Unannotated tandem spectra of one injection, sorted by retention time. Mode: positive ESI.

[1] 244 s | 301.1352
95.076 0.29, 95.083 0.58, 95.089 0.61, 95.095 0.35, 99.043 0.34
99.049 0.28, 119.064 0.43, 119.071 0.80, 119.078 1.00, 119.085 0.74
119.092 0.31, 143.077 0.30, 143.085 0.30, 145.059 0.37

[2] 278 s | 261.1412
97.965 0.49, 107.049 1.00, 114.984 0.62, 117.070 0.88, 128.057 0.88
128.928 0.48, 129.072 0.58, 131.042 0.79, 131.086 0.90, 141.071 0.96
145.059 0.49, 155.086 0.69, 159.074 0.57, 173.125 0.77

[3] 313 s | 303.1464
95.039 0.59, 95.045 1.00, 95.052 0.83, 95.058 0.46, 95.064 0.38
96.045 0.39, 96.051 0.38, 110.066 0.38, 111.041 0.48, 113.064 0.35
119.078 0.39, 135.101 0.40, 160.101 0.40, 165.048 0.50

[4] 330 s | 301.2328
95.076 0.77, 95.083 1.00, 95.089 0.66, 95.095 0.35, 105.067 0.42
107.082 0.40, 107.088 0.43, 119.078 0.36, 119.085 0.40, 129.058 0.36
129.065 0.51, 129.072 0.35, 133.101 0.41, 143.077 0.41

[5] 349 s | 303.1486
95.076 0.64, 95.083 1.00, 95.089 0.72, 102.036 0.39, 118.082 0.56
118.089 0.56, 119.078 0.49, 119.085 0.56, 120.085 0.51, 120.092 0.50
135.123 0.39, 137.094 0.44, 160.077 0.44, 160.085 0.52

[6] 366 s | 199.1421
97.965 0.23, 97.971 0.19, 105.067 0.23, 128.064 0.47, 129.065 1.00
130.070 0.20, 131.086 0.64, 143.039 0.22, 143.085 0.52, 144.082 0.32
158.106 0.30, 169.071 0.30, 171.125 0.23, 172.115 0.19

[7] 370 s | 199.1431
115.052 0.19, 117.063 0.32, 124.071 0.24, 128.064 0.50, 129.065 1.00
131.086 0.28, 135.123 0.19, 141.063 0.20, 155.086 0.19, 160.117 0.16
161.115 0.26, 163.128 0.19, 172.115 0.16

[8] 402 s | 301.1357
99.024 0.25, 117.063 0.36, 123.054 0.35, 128.064 0.36, 141.071 0.36
157.014 0.27, 157.062 1.00, 160.044 0.66, 161.058 0.75, 169.054 0.36
185.056 0.98, 187.057 0.30, 189.043 0.26, 203.064 0.43

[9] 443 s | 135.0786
102.094 0.65, 102.100 1.00, 102.107 0.80

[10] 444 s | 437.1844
107.088 0.34, 119.078 0.37, 133.064 0.71, 136.077 0.51, 157.094 0.49
165.122 0.72, 225.146 0.46, 226.951 0.36, 238.156 0.49, 285.042 0.38
411.668 1.00, 411.693 0.79, 411.771 0.84, 437.179 0.43

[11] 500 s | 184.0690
95.052 0.15, 95.058 0.17, 102.126 1.00, 104.132 0.27, 125.099 0.13
155.950 0.13

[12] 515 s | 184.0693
102.126 1.00, 122.077 0.18

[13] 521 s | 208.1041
106.033 0.28, 106.111 0.34, 107.075 0.52, 107.082 1.00, 107.088 0.76
107.095 0.31, 130.142 0.52, 130.150 1.00, 130.157 0.79

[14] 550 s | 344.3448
102.087 1.00, 106.072 0.11, 118.089 0.15, 120.092 0.70, 129.976 0.14
160.109 0.14, 176.138 0.15, 217.044 0.13, 289.142 0.11, 300.307 0.15

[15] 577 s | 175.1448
111.074 0.41, 111.081 0.71, 111.088 0.44, 135.079 0.35, 135.086 0.88
135.094 1.00, 135.101 0.50, 155.902 0.47

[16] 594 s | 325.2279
101.959 0.50, 103.020 0.69, 109.109 0.76, 119.078 1.00, 147.070 0.76
152.943 0.86, 165.980 0.76, 182.010 0.57, 184.193 1.00, 190.162 0.48
216.119 0.64

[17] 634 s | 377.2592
95.076 0.60, 95.083 0.88, 95.089 0.78, 95.095 0.52, 107.088 0.76
121.097 0.56, 124.121 0.66, 133.093 0.62, 148.119 0.54, 162.901 1.00
200.152 0.48, 219.202 0.56, 241.027 0.70, 292.109 0.56

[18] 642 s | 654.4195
186.138 0.39, 196.111 0.55, 196.120 0.99, 196.129 0.97, 196.138 0.60
214.126 0.54, 214.135 1.00, 214.144 0.94, 214.153 0.50, 314.188 0.39
411.668 0.75, 411.693 0.59, 649.894 0.46, 649.991 0.39

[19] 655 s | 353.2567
95.076 0.52, 95.083 1.00, 95.089 0.95, 95.095 0.43, 112.027 0.35
140.988 0.41, 144.944 0.45, 158.970 0.36, 158.978 0.43, 186.962 0.36
222.032 0.58, 222.041 0.80, 222.051 0.51, 256.013 0.39

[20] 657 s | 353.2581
96.089 0.29, 141.993 0.33, 166.062 0.34, 184.978 0.36, 199.972 0.38
207.999 0.33, 212.993 0.38, 217.878 0.34, 220.030 0.39, 222.032 1.00
223.045 0.54, 224.023 0.43, 254.015 0.34, 255.028 0.32

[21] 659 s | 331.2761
95.076 0.32, 95.083 0.38, 97.087 0.44, 97.093 0.94, 97.100 1.00
97.106 0.59, 121.104 0.31, 135.116 0.31, 156.982 0.57, 156.990 0.66
156.998 0.36, 158.978 0.51, 158.986 0.68, 158.994 0.41

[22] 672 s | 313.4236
95.083 0.13, 95.089 0.18, 95.095 0.11, 97.087 0.10, 97.093 0.11
102.126 1.00, 107.101 0.11, 121.076 0.10, 125.085 0.12, 127.067 0.09
134.983 0.12, 179.126 0.14, 198.055 0.09

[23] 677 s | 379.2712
95.083 0.66, 95.089 0.86, 95.095 0.64, 98.097 0.88, 98.104 1.00
98.110 0.57, 102.132 0.64, 107.088 0.68, 109.089 0.67, 109.095 0.67
135.108 0.55, 135.116 0.70, 143.085 0.64, 143.092 0.74

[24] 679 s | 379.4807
95.070 0.39, 95.076 0.90, 95.083 1.00, 95.089 0.63, 96.095 0.38
97.087 0.40, 97.093 0.61, 97.100 0.51, 102.119 0.43, 102.126 0.42
121.090 0.46, 121.097 0.86, 121.104 0.71, 122.105 0.48

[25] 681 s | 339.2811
109.102 0.82, 121.097 0.46, 125.099 1.00, 126.960 0.54, 131.086 0.69
136.983 0.51, 158.978 0.62, 159.972 0.46, 160.978 0.92, 196.992 0.82
231.142 0.97, 252.963 0.44, 282.037 0.74, 312.872 0.41

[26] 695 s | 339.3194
95.076 0.70, 95.083 1.00, 95.089 0.68, 95.095 0.31, 97.087 0.24
97.093 0.35, 107.082 0.29, 109.062 0.26, 135.108 0.32, 135.116 0.35
156.998 0.24, 158.970 0.39, 158.978 0.35, 163.112 0.27

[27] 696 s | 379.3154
95.076 0.55, 95.083 0.94, 95.089 1.00, 95.095 0.72, 102.126 0.57
102.132 0.51, 111.121 0.64, 152.111 0.53, 164.152 0.81, 164.160 0.79
183.109 0.64, 236.141 0.68, 236.151 0.81, 242.023 0.53

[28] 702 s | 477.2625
181.009 0.70, 181.018 1.00, 181.026 0.65, 195.019 0.49, 195.027 0.60
197.028 0.42, 307.102 0.55, 307.114 0.53, 312.872 0.53, 395.200 0.46
395.212 0.42, 411.668 0.96, 411.693 0.86, 411.771 0.60

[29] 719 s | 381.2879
95.070 0.41, 95.076 0.87, 95.083 1.00, 95.089 0.61, 96.082 0.27
96.089 0.39, 97.100 0.45, 97.106 0.56, 97.112 0.35, 110.119 0.33
131.108 0.31, 168.065 0.29, 199.021 0.28, 213.021 0.28

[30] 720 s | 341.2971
95.070 0.43, 95.076 0.76, 95.083 1.00, 95.089 0.66, 97.093 0.44
97.100 0.58, 103.065 0.41, 103.071 0.64, 103.078 0.61, 103.084 0.36
123.118 0.38, 160.970 0.39, 187.918 0.40, 187.927 0.41

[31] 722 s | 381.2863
95.076 0.69, 95.083 1.00, 95.089 0.62, 97.093 0.36, 97.100 0.64
97.106 0.59, 159.106 0.33, 159.114 0.50, 159.122 0.33, 195.116 0.48
195.125 0.36, 216.007 0.33, 218.985 0.45, 218.995 0.41

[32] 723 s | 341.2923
95.076 0.38, 97.087 0.34, 97.093 0.85, 97.100 1.00, 97.106 0.75
107.082 0.34, 109.102 0.61, 109.109 0.69, 141.079 0.48, 141.086 0.35
176.939 0.36, 176.948 0.60, 176.956 0.79, 176.965 0.59

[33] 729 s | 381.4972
95.083 1.00, 97.075 0.81, 97.081 0.79, 107.095 0.79, 150.074 0.86
157.094 0.81, 157.102 0.81, 159.980 0.83, 187.144 0.88, 187.153 0.76
201.159 0.76, 201.168 0.76, 253.176 0.83, 253.186 0.79

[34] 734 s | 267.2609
95.052 0.69, 95.058 0.67, 100.948 0.38, 100.955 0.46, 106.904 0.72
115.960 0.38, 115.973 0.46, 124.121 0.77, 150.962 0.92, 159.964 0.41
166.963 0.46, 174.968 1.00, 187.979 0.72

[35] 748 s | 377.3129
95.076 0.38, 95.083 0.62, 95.089 0.49, 95.095 0.23, 121.104 0.17
123.104 0.18, 157.094 1.00, 158.098 0.27, 159.114 0.49, 171.117 0.25
185.116 0.19, 251.169 0.25, 252.176 0.26, 253.196 0.20

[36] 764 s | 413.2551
145.113 0.17, 156.982 0.66, 158.978 0.69, 159.114 0.15, 188.990 0.24
189.087 0.21, 207.212 0.20, 213.132 0.22, 241.027 0.39, 249.150 0.19
270.991 0.27, 312.872 0.13, 411.668 0.60, 411.693 1.00

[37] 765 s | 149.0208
125.099 0.50, 125.156 1.00

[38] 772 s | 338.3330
95.076 0.54, 95.083 0.92, 95.089 0.82, 95.095 0.46, 97.062 0.55
97.068 0.56, 97.093 0.81, 97.100 1.00, 97.106 0.68, 100.070 0.64
100.076 0.73, 109.102 0.53, 121.097 0.81, 121.104 0.72

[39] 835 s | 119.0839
106.190 0.76, 106.196 1.00, 106.203 0.53

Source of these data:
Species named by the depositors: Fungi
MS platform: micrOTOF
Preparation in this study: Crude extracts of fungal pure cultures analysed by UPLC-HR-ESI-MS/MS on a micrOTOF instrument.
Setting: root endosphere of plants, Europe
Material: crude extract of pure culture
Method: UPLC-HR-ESI-MS/MS micrOTOF
Data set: Metabolomics-based chemotaxonomy of root endophytic fungi - UPLC-HR-ESI-MS/MS dataset
Tags: Endophytes, Fungi
